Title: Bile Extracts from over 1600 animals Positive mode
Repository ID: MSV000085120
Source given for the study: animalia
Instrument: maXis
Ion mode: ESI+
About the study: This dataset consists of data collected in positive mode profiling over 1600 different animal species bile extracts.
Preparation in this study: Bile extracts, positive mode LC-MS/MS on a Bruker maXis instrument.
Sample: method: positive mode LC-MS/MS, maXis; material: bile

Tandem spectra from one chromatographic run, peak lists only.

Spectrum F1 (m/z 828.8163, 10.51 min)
STRONG, > 25 %: [226.9514 352.8970 420.8850]
WEAK, ≤ 25 %: [158.9340 200.9455 216.9189 218.9146 284.9132 286.0442 294.9423 312.0320 336.9322 348.9313 349.9944 362.9208 421.2312 422.2404 422.8649 430.9034 446.8717 488.8721 556.8467 557.8931 624.8471 750.8784 759.5720 760.5817 825.6666]

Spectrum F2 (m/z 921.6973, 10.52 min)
STRONG, > 25 %: [921.7065]
WEAK, ≤ 25 %: [135.0042 158.9692 200.9538 216.9219 226.9518 243.9352 270.9768 294.9337 308.8867 309.2765 310.9237 312.0297 313.0655 322.9940 333.2386 352.8944 362.9265 430.9121 446.9012 448.8895 498.8974 632.5242 850.6261 850.6636 851.6628 853.7343 917.6811]

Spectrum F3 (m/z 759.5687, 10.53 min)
STRONG, > 25 %: [158.9662 216.9226 226.9519 647.4456 759.5770]
WEAK, ≤ 25 %: [134.0220 135.0028 156.9956 184.0758 200.9526 218.8724 218.8978 218.9211 268.9589 269.9944 286.0476 294.9400 352.9001 362.9191 405.1901 420.8694 421.2340 422.2219 423.2472 517.3451 535.3256 648.4624 694.5117]

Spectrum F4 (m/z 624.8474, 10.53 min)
STRONG, > 25 %: [216.9216 226.9514 622.0303]
WEAK, ≤ 25 %: [135.0053 158.9637 200.9479 218.9196 321.1416 352.8981 362.9207 421.1700 421.2337 422.2382 540.0064 558.0281 622.9633 623.0200]

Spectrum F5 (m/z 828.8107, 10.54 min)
STRONG, > 25 %: [226.9513 362.9143 420.8848 421.2331]
WEAK, ≤ 25 %: [158.9650 216.8690 216.9136 226.8919 270.9811 294.9456 314.0122 352.8988 353.0568 353.8942 354.8885 379.8978 421.9113 422.8892 430.9182 488.8743 490.8717 556.7558 556.8564 566.8674 624.8597 704.5511 759.5657 825.6794]

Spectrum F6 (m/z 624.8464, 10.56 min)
STRONG, > 25 %: [216.9214 226.9527 421.2275 622.0306]
WEAK, ≤ 25 %: [134.9840 158.9632 200.9574 218.9185 227.9548 243.9483 270.9788 283.2589 284.9100 284.9415 286.9191 294.9112 298.0235 321.1363 352.8934 355.0713 422.2360 539.9554 540.0011 540.9906 558.0281 559.5213 621.8598 623.0311]

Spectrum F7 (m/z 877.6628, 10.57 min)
STRONG, > 25 %: [200.9491 226.9496 336.9201 362.9317 808.6606]
WEAK, ≤ 25 %: [135.0052 158.9674 216.9265 218.9087 226.9120 227.9465 265.9513 270.9684 294.9388 326.9426 340.9943 364.8836 383.1898 401.9383 404.9240 405.9054 406.9690 410.0183 411.9333 422.1878 467.0600 480.3953 809.6633]

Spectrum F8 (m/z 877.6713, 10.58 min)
STRONG, > 25 %: [877.6669]
WEAK, ≤ 25 %: [158.9632 200.9488 216.9204 225.1110 226.9472 270.9768 275.0131 301.2097 310.2618 336.9222 355.8640 402.8246 404.9200 421.2475 466.8672 507.0376 508.9531 540.8851 616.4944 616.5610 642.5720 751.5349 808.6649 809.6667 810.6719 811.0173]

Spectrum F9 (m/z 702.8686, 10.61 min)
STRONG, > 25 %: [158.9623 226.9524]
WEAK, ≤ 25 %: [226.9070 227.9618 228.9511 294.9406 362.9201]

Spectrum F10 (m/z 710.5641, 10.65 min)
STRONG, > 25 %: [642.5768 643.5806]
WEAK, ≤ 25 %: [121.0962 158.9631 176.0369 200.9379 206.8892 226.9519 263.9767 304.9702 366.9772 421.2281 643.4353 643.4728 644.5829 645.5906]

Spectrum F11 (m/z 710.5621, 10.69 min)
STRONG, > 25 %: [642.5782 643.5829]
WEAK, ≤ 25 %: [135.0004 158.9632 172.0431 200.9539 216.9181 226.9531 251.9265 299.1191 301.2085 303.0170 321.1443 369.0152 421.2309 608.3808 642.4550 644.5576 644.6143 708.1971]

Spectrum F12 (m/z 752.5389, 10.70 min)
STRONG, > 25 %: [616.5605 617.5730 709.3851 710.3927 711.3927]
WEAK, ≤ 25 %: [135.0004 158.9664 184.0744 200.9513 216.9159 218.9224 226.9518 243.9469 270.9748 294.9302 343.2052 362.9275 421.1972 421.2404 616.4499 617.4746 618.5440 709.2371 710.3539 711.1686 711.2670 712.3180 712.3641]

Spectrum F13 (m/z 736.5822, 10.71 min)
STRONG, > 25 %: [226.9505 668.5965 669.5986]
WEAK, ≤ 25 %: [135.0027 146.9703 158.9632 162.0415 190.9929 200.9502 202.9918 216.9244 226.8925 270.9754 294.9451 326.9461 362.8925 362.9214 421.2308 464.8929 466.1374 668.4295 668.4887 669.4959 670.3735 670.6045 671.6002 673.5009 691.5088]

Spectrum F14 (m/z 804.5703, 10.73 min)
STRONG, > 25 %: [226.9492 668.5919 669.5814]
WEAK, ≤ 25 %: [146.9812 158.9665 200.9429 227.9541 256.9644 270.9761 362.9096 362.9327 363.9234 462.9764 542.5101 668.4036 668.4543 669.4828 669.5203 670.5785 743.4496]

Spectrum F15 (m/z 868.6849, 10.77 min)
STRONG, > 25 %: [158.9601 226.9513 868.6901]
WEAK, ≤ 25 %: [146.9813 200.9568 227.9573 241.0638 254.9420 270.9785 294.9445 352.8949 362.9191 421.2449 430.9099 447.9212 458.9409 552.9636 866.6868]

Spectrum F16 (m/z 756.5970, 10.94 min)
STRONG, > 25 %: [226.9536 686.6033 688.6196 689.6224]
WEAK, ≤ 25 %: [135.0070 146.9916 158.9675 184.0762 216.9232 282.8643 284.9037 294.9138 299.1312 322.9024 361.1946 362.9121 421.2117 570.4653 618.5731 619.5366 687.6205 689.5141 690.6315 692.6078]

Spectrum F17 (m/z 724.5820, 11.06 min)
STRONG, > 25 %: [656.5951 657.5979 660.5875 685.4436]
WEAK, ≤ 25 %: [95.0764 158.9595 177.0464 193.0450 200.9533 226.9530 251.0097 298.0284 318.9051 319.0364 421.2432 430.9218 448.9320 450.9980 542.4918 657.5208 657.6657 658.5855 660.4990 686.4399 722.2501 722.4905]

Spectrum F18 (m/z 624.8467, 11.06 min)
STRONG, > 25 %: [622.0320]
WEAK, ≤ 25 %: [158.9627 216.9195 218.9173 226.9190 226.9501 282.9742 321.1432 362.9232 421.2310 422.2211 455.9871 477.9793 540.0113 557.9993 621.8746 623.0121]

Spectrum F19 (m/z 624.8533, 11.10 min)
STRONG, > 25 %: [216.9231 226.9510 421.2333 622.0328]
WEAK, ≤ 25 %: [95.0667 135.0065 158.9665 200.9467 203.0646 217.9143 218.9081 270.9805 282.2667 321.1283 354.8842 420.8564 421.1731 422.2320 475.9837 539.9859 558.0116 558.9992 560.4885 621.8796 622.5958 622.8734 622.9869 623.0309]

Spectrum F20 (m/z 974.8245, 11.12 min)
STRONG, > 25 %: [226.9493 362.9284 430.9030]
WEAK, ≤ 25 %: [158.9633 200.9531 226.8873 227.9515 270.9959 294.9366 298.0359 333.1100 336.9254 351.0755 351.1121 352.9019 363.9337 431.9442 498.9087 518.9487 566.9025 634.8715 636.9199 654.9711 835.6709]

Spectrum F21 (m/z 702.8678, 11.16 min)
STRONG, > 25 %: [158.9638 226.9507]
WEAK, ≤ 25 %: [184.0716 227.9551 294.9446 362.9267 430.9191]

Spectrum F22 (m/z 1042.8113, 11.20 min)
STRONG, > 25 %: [226.9516 362.9257 430.9104]
WEAK, ≤ 25 %: [158.9416 158.9607 162.0508 228.9621 260.9432 294.8927 294.9464 296.0013 298.0215 311.9362 342.0511 354.0895 363.9321 365.2665 498.8966 566.8773 566.8975 632.9117 634.8912 702.8759 784.6028 851.6779 912.1578]

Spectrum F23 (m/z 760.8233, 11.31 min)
STRONG, > 25 %: [184.0721 216.9239 226.9526 421.2342]
WEAK, ≤ 25 %: [158.9603 200.9321 251.1555 270.9756 283.9700 284.9077 286.9690 350.9365 352.8719 352.9059 362.9330 420.8859 421.0073 421.1465 421.8941 422.2275 422.8848 422.9790 486.9522 576.4820 692.4274]

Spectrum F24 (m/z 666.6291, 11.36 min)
STRONG, > 25 %: [226.9508 311.2903]
WEAK, ≤ 25 %: [120.9890 135.0018 158.9634 200.9526 218.9122 226.9163 257.0323 257.0802 270.9630 284.2547 294.9315 309.2724 312.2961 313.2632 313.3023 322.9431 339.3392 359.0167 395.0426 422.2360 666.6332]

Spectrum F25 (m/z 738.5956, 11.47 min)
STRONG, > 25 %: [670.6084 671.6125]
WEAK, ≤ 25 %: [672.6146]

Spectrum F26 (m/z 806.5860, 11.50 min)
STRONG, > 25 %: [670.6086 671.6114]
WEAK, ≤ 25 %: [672.6143]

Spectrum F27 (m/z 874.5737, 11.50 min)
STRONG, > 25 %: [158.9634 226.9497 670.6100]
WEAK, ≤ 25 %: [158.9249 227.9529 671.5903 672.6190]

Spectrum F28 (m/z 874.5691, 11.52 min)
STRONG, > 25 %: [158.9632 226.9501 670.6116]
WEAK, ≤ 25 %: [671.6102 672.5857]

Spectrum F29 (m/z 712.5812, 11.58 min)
STRONG, > 25 %: [644.5939 645.5974]
WEAK, ≤ 25 %: [644.4744 645.4777 646.6004]

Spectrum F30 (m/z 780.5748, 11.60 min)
STRONG, > 25 %: [644.5958 645.5963]
WEAK, ≤ 25 %: [135.0026 226.9511 644.4920 645.4869 646.5570 646.6032]

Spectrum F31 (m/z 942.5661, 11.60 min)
STRONG, > 25 %: [158.9647 226.9515]
WEAK, ≤ 25 %: [226.9032 227.9507 228.9485 294.9421 670.6049 671.5955]

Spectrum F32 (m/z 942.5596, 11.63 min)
STRONG, > 25 %: [158.9630 226.9502]
WEAK, ≤ 25 %: [227.9529 294.9303 362.9281 421.2409 670.4859 670.6116 671.6057]

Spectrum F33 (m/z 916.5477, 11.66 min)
STRONG, > 25 %: [226.9499]
WEAK, ≤ 25 %: [158.9635 294.9375 362.9262 644.5933 645.5393 645.6061]

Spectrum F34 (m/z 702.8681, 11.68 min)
STRONG, > 25 %: [226.9507]
WEAK, ≤ 25 %: [158.9655 184.0758 294.9415 362.9231 430.9139]

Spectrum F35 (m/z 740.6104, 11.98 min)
STRONG, > 25 %: [672.6248 673.6323]
WEAK, ≤ 25 %: [158.9632 200.9489 226.9446 362.9201 670.5848 672.4680 674.6148]

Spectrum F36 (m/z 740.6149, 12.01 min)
STRONG, > 25 %: [672.6225 673.6266]
WEAK, ≤ 25 %: [135.0036 158.9663 200.9457 226.9513 303.1406 317.9108 336.9257 362.9266 400.9915 402.0112 421.2268 670.5026 670.6116 672.4534 672.5092 674.6392 675.3760 737.5160]

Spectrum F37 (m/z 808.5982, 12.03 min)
STRONG, > 25 %: [226.9491 672.6139 673.6310]
WEAK, ≤ 25 %: [158.9627 200.9496 241.0713 265.9393 270.9745 315.1339 336.9312 401.9733 418.9334 421.2254 470.9303 470.9979 626.5751 672.3994 673.5358 674.6526]

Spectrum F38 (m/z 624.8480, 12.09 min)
STRONG, > 25 %: [216.9238 622.0331]
WEAK, ≤ 25 %: [135.0013 158.9643 200.9562 216.8923 218.9231 226.8991 226.9507 266.2770 270.9787 284.2909 285.2890 294.9509 331.9457 340.3585 421.2282 477.8960 477.9750 540.0056 557.9877 606.5909 607.6224 621.8945 623.0361]

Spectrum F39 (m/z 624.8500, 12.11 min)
STRONG, > 25 %: [158.9632 216.9230 226.9505 622.0312]
WEAK, ≤ 25 %: [200.9556 218.9174 266.2837 284.3010 285.3023 297.2736 340.3661 341.3472 373.9691 393.9649 413.9345 413.9731 421.2261 422.2307 455.9881 475.9918 477.9854 540.0062 558.0144 606.5953 607.6332 622.4174 623.0034 623.0410]

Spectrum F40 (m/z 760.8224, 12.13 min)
STRONG, > 25 %: [184.0714 216.9226 226.9497]
WEAK, ≤ 25 %: [134.9986 150.9364 158.9244 158.9610 164.0153 185.0728 200.9509 218.9203 226.8938 227.9586 270.9807 284.9005 294.9250 336.9091 352.8052 352.8892 353.9046 362.9296 420.8825 421.2379 430.9264 672.6227 689.5803 689.6323 690.6432]

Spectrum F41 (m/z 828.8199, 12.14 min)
STRONG, > 25 %: [158.9601 216.9235 226.9496]
WEAK, ≤ 25 %: [184.0794 200.9528 218.9247 226.8891 227.9552 243.9282 270.9686 284.9166 294.9401 352.8939 353.9077 354.8982 362.9292 420.8885 422.8863 430.9301 507.6712 509.9193 526.2129 526.2568 557.8403 688.5311 689.6219 690.6250 691.6281]

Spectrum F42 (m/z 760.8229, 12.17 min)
STRONG, > 25 %: [184.0725 226.9499]
WEAK, ≤ 25 %: [158.9655 185.0709 200.9464 216.9226 218.9134 294.9356 352.8975]

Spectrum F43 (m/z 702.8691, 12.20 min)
STRONG, > 25 %: [184.0738 226.9516]
WEAK, ≤ 25 %: [158.9646 185.0757 362.9247]

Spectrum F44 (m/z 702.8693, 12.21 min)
STRONG, > 25 %: [184.0738 226.9526]
WEAK, ≤ 25 %: [158.9655 185.0775 227.9543 228.9589 294.9401 362.9273 430.9188]

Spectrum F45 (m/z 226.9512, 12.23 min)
STRONG, > 25 %: [162.9959 164.9926]
WEAK, ≤ 25 %: [131.9501 144.9823 162.9619 164.0037 172.9863 173.9906 186.0046]

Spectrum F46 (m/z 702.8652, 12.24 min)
STRONG, > 25 %: [226.9512]
WEAK, ≤ 25 %: [158.9641 184.0726 227.9543 294.9411 362.9226 430.9160]

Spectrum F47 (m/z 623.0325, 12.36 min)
STRONG, > 25 %: [455.9896 477.9911 540.0063 558.0106 623.0316]
WEAK, ≤ 25 %: [226.9555 269.9379 280.8917 287.9492 289.9461 291.9400 311.9634 331.9593 333.9510 351.9474 353.9591 354.9459 371.9629 373.9600 393.9681 413.9775 415.9669 457.9737 458.0074 475.9950 478.9871 541.0067 559.0198]

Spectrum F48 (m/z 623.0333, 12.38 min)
STRONG, > 25 %: [475.9951 477.9866 540.0083 558.0142 623.0323]
WEAK, ≤ 25 %: [245.9368 289.9392 290.9279 309.9497 311.9436 329.9589 331.9593 333.9452 349.9540 351.9598 353.9516 373.9525 393.9696 395.9676 413.9671 415.9694 416.9569 455.9854 457.9945 478.9940 539.9058 541.0114 559.0244]

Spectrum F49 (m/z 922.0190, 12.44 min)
STRONG, > 25 %: [922.0189]
WEAK, ≤ 25 %: [126.0543 158.9631 226.9516 288.9180 301.1430 514.7836 678.7038 789.9860]

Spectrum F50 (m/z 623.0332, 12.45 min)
STRONG, > 25 %: [477.9912 540.0037 558.0236 623.0328]
WEAK, ≤ 25 %: [125.9904 168.0013 204.9720 269.9376 287.9443 289.9407 291.9373 309.9513 311.9497 331.9502 333.9542 351.9623 353.9550 373.9663 393.9709 395.9738 413.9757 415.9693 455.9896 457.9864 475.9944 478.9741 541.0032 559.0177]

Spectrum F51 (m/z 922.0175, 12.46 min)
STRONG, > 25 %: [922.0222]
WEAK, ≤ 25 %: [140.0630 226.9612 288.9355 301.1361 556.8135 677.9841 746.5435 822.3104]
